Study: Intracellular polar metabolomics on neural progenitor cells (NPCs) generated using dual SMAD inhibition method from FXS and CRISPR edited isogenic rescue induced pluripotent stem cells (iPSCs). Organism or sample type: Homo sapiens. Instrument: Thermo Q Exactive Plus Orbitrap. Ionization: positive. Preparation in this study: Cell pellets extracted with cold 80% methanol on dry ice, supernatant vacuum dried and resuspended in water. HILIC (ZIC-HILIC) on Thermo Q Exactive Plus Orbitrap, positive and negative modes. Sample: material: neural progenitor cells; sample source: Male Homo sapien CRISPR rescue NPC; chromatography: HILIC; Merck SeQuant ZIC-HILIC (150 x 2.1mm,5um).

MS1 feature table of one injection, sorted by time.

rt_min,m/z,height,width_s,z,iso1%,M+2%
6.48,196.064,7.4e4,9,-,-,-
6.51,158.129,3.6e5,86,-,-,-
6.51,142.097,2.4e5,91,-,-,-
6.51,211.107,2.4e5,58,-,-,-
6.51,217.118,2.3e5,29,-,-,-
6.51,203.102,1.1e5,56,-,-,-
6.51,200.139,1.1e5,51,-,-,-
6.51,233.092,1.0e5,36,-,-,-
6.51,154.053,9.7e4,11,-,-,-
6.51,178.098,9.2e4,6,-,-,-
6.51,103.123,8.9e4,13,-,-,-
6.51,259.129,7.7e4,31,-,-,-
6.51,220.040,7.5e4,16,-,-,-
6.53,170.096,7.8e4,9,-,-,-
6.55,125.090,2.4e5,68,-,-,-
6.55,184.181,2.0e5,105,-,-,-
6.55,130.106,1.2e5,54,-,-,-
6.55,152.082,9.7e4,68,-,-,-
6.58,284.099,2.9e5,13,-,-,-
6.58,208.144,2.3e5,98,-,-,-
6.58,118.083,1.6e5,7,-,-,-
6.58,91.029,1.6e5,121,-,-,-
6.58,215.139,1.6e5,84,-,-,-
6.58,310.176,1.4e5,21,-,-,-
6.58,230.102,1.3e5,123,-,-,-
6.58,151.096,1.2e5,60,-,-,-
6.58,250.118,1.1e5,23,-,-,-
6.58,243.134,8.4e4,60,-,-,-
6.58,253.147,7.3e4,9,-,-,-
6.60,306.080,5.5e5,16,-,-,-
6.60,139.018,4.8e5,57,-,-,-
6.60,130.123,3.0e5,77,-,-,-
6.60,137.071,3.0e5,81,-,-,-
6.60,251.054,2.2e5,26,-,-,-
6.60,116.081,2.1e5,17,-,-,-
6.60,378.132,1.8e5,20,-,-,-
6.60,168.113,1.6e5,71,-,-,-
6.60,237.196,1.2e5,83,-,-,-
6.60,236.113,1.1e5,11,-,-,-
6.60,212.084,1.1e5,60,-,-,-
6.60,192.138,8.8e4,10,-,-,-
6.60,252.192,7.5e4,16,-,-,-
6.60,156.991,7.2e4,17,-,-,-
6.60,183.160,6.0e4,9,-,-,-
6.63,91.055,2.7e5,17,-,-,-
6.63,203.081,9.2e4,37,-,-,-
6.65,294.130,1.6e5,10,-,-,-
6.65,268.186,1.5e5,40,-,-,-
6.65,225.144,1.3e5,53,-,-,-
6.65,166.064,1.0e5,43,-,-,-
6.65,158.165,1.0e5,58,-,-,-
6.67,157.097,8.1e5,37,-,-,-
6.67,160.034,3.2e5,13,-,-,-
6.67,368.166,2.3e5,9,-,-,-
6.67,236.072,1.3e5,20,-,-,-
6.67,156.077,1.1e5,30,-,-,-
6.67,164.057,1.0e5,83,-,-,-
6.67,228.123,8.6e4,19,-,-,-
6.67,96.064,8.5e4,16,-,-,-
6.70,170.048,6.0e5,17,-,-,-
6.70,220.093,2.7e5,17,-,-,-
6.70,255.155,2.4e5,24,-,-,-
6.70,247.129,1.1e5,13,-,-,-
6.70,119.035,9.0e4,51,-,-,-
6.70,345.224,8.9e4,11,-,-,-
6.72,285.111,2.9e5,13,-,-,-
6.72,132.149,2.0e5,61,-,-,-
6.72,327.158,1.9e5,14,-,-,-
6.72,283.132,1.7e5,16,-,-,-
6.72,365.105,1.6e5,13,-,-,-
6.72,354.169,1.6e5,13,-,-,-
6.72,228.086,1.2e5,17,-,-,-
6.72,247.106,1.2e5,90,-,-,-
6.72,158.040,1.2e5,33,-,-,-
6.72,144.138,1.1e5,68,-,-,-
6.72,128.090,1.1e5,91,-,-,-
6.72,273.121,1.0e5,24,-,-,-
6.72,409.183,9.9e4,20,-,-,-
6.72,209.149,9.0e4,33,-,-,-
6.74,180.102,5.4e5,16,-,-,-
6.74,116.058,5.0e5,9,-,-,-
6.74,116.061,3.6e5,7,-,-,-
6.74,236.045,3.2e5,10,-,-,-
6.74,252.048,1.8e5,16,-,-,-
6.74,220.071,1.7e5,6,-,-,-
6.74,316.189,1.5e5,51,-,-,-
6.74,105.045,1.3e5,176,-,-,-
6.74,150.091,1.3e5,91,-,-,-
6.74,216.123,1.3e5,23,-,-,-
6.74,150.102,1.2e5,47,-,-,-
6.74,83.050,1.2e5,14,-,-,-
6.74,158.117,1.2e5,107,-,-,-
6.74,189.160,1.2e5,56,-,-,-
6.74,248.233,1.1e5,44,-,-,-
6.74,178.086,1.1e5,77,-,-,-
6.74,178.097,9.8e4,19,-,-,-
6.74,112.112,8.6e4,60,-,-,-
6.74,186.160,8.4e4,20,-,-,-
6.77,126.091,2.5e5,19,-,-,-
6.77,206.102,2.0e5,27,-,-,-
6.77,118.065,1.9e5,17,-,-,-
6.77,239.160,1.6e5,31,-,-,-
6.77,236.091,1.2e5,71,-,-,-
6.77,177.095,1.1e5,17,-,-,-
6.77,213.094,9.4e4,9,-,-,-
6.77,71.063,9.2e4,7,-,-,-
6.77,168.102,9.2e4,23,-,-,-
6.79,147.044,6.2e5,13,-,-,-
6.79,119.049,5.5e5,16,-,-,-
6.79,95.049,2.0e5,16,-,-,-
6.79,226.045,1.9e5,13,-,-,-
6.79,140.037,1.5e5,11,-,-,-
6.79,156.991,1.0e5,26,-,-,-
6.79,236.035,6.7e4,11,-,-,-
6.79,253.118,6.0e4,9,-,-,-
6.82,91.055,4.9e5,14,-,-,-
6.82,277.082,9.6e4,17,-,-,-
6.82,103.123,8.0e4,21,-,-,-
6.84,241.154,6.9e5,17,-,-,-
6.84,121.065,1.8e5,19,-,-,-
6.84,119.118,1.4e5,96,-,-,-
6.84,224.058,9.8e4,16,-,-,-
6.84,119.084,9.5e4,57,-,-,-
6.84,170.096,7.6e4,11,-,-,-
6.86,139.106,3.5e5,66,-,-,-
6.86,98.097,2.2e5,162,-,-,-
6.86,288.202,1.6e5,16,-,-,-
6.86,179.154,1.4e5,34,-,-,-
6.86,142.106,1.0e5,93,-,-,-
6.86,219.134,8.4e4,11,-,-,-
6.86,161.128,8.2e4,19,-,-,-
6.89,246.112,1.3e5,20,-,-,-
6.89,248.078,1.1e5,118,-,-,-
6.91,139.018,5.3e5,40,-,-,-
6.91,141.051,2.0e5,20,-,-,-
6.91,106.100,1.0e5,6,-,-,-
6.91,131.082,8.6e4,54,-,-,-
6.91,175.108,7.8e4,16,-,-,-
6.91,268.127,7.7e4,13,-,-,-
6.91,210.133,7.4e4,16,-,-,-
6.93,222.112,1.8e5,54,-,-,-
6.93,130.106,1.3e5,46,-,-,-
6.93,287.123,8.4e4,13,-,-,-
6.93,236.112,8.0e4,17,-,-,-
6.93,88.095,7.5e4,19,-,-,-
6.93,137.082,7.3e4,20,-,-,-
6.96,255.101,3.0e5,13,-,-,-
6.96,343.233,2.8e5,13,-,-,-
6.96,247.128,8.4e4,10,-,-,-
6.98,229.154,5.8e5,13,-,-,-
6.98,114.103,4.5e5,88,-,-,-
6.98,106.106,3.7e5,37,-,-,-
6.98,223.165,1.9e5,98,-,-,-
6.98,159.076,1.6e5,31,-,-,-
6.98,148.116,1.1e5,28,-,-,-
6.98,169.133,1.0e5,57,-,-,-
6.98,222.123,9.1e4,9,-,-,-
6.98,120.081,9.0e4,24,-,-,-
6.98,217.097,7.7e4,14,-,-,-
6.98,192.138,7.3e4,7,-,-,-
6.98,219.113,6.5e4,10,-,-,-
7.01,164.067,5.8e5,95,-,-,-
7.01,99.092,2.5e5,40,-,-,-
7.01,141.051,2.1e5,26,-,-,-
7.01,118.091,1.6e5,19,-,-,-
7.01,155.154,1.0e5,71,-,-,-
7.01,388.254,1.0e5,30,-,-,-
7.01,166.064,9.4e4,27,-,-,-
7.01,94.045,9.0e4,20,-,-,-
7.01,261.144,8.2e4,13,-,-,-
7.01,169.072,6.9e4,16,-,-,-
7.01,259.128,6.7e4,26,-,-,-
7.03,102.128,5.1e5,120,-,-,-
7.03,128.118,3.6e5,97,-,-,-
7.03,416.373,1.4e5,38,-,-,-
7.03,252.191,9.0e4,27,-,-,-
7.03,203.081,8.3e4,14,-,-,-
7.03,203.223,8.2e4,29,-,-,-
7.03,238.118,8.0e4,19,-,-,-
7.03,210.076,7.7e4,24,-,-,-
7.03,128.126,7.3e4,10,-,-,-
7.03,238.107,6.1e4,11,-,-,-
7.05,146.123,5.4e5,20,-,-,-
7.05,102.092,4.7e5,74,-,-,-
7.05,146.165,3.8e5,93,-,-,-
7.05,371.113,2.0e5,11,-,-,-
7.05,146.128,1.9e5,13,-,-,-
7.05,128.954,1.5e5,17,-,-,-
7.08,146.111,6.0e5,10,-,-,-
7.08,89.108,3.2e5,30,-,-,-
7.08,146.110,2.5e5,13,-,-,-
7.08,162.122,1.8e5,14,-,-,-
7.08,264.191,1.2e5,36,-,-,-
7.08,118.134,1.2e5,71,-,-,-
7.08,146.061,1.1e5,19,-,-,-
7.08,253.147,7.5e4,16,-,-,-
7.08,171.145,7.4e4,21,-,-,-
7.10,89.079,4.7e5,40,-,-,-
7.10,97.992,3.8e5,80,-,-,-
7.10,294.202,2.0e5,38,-,-,-
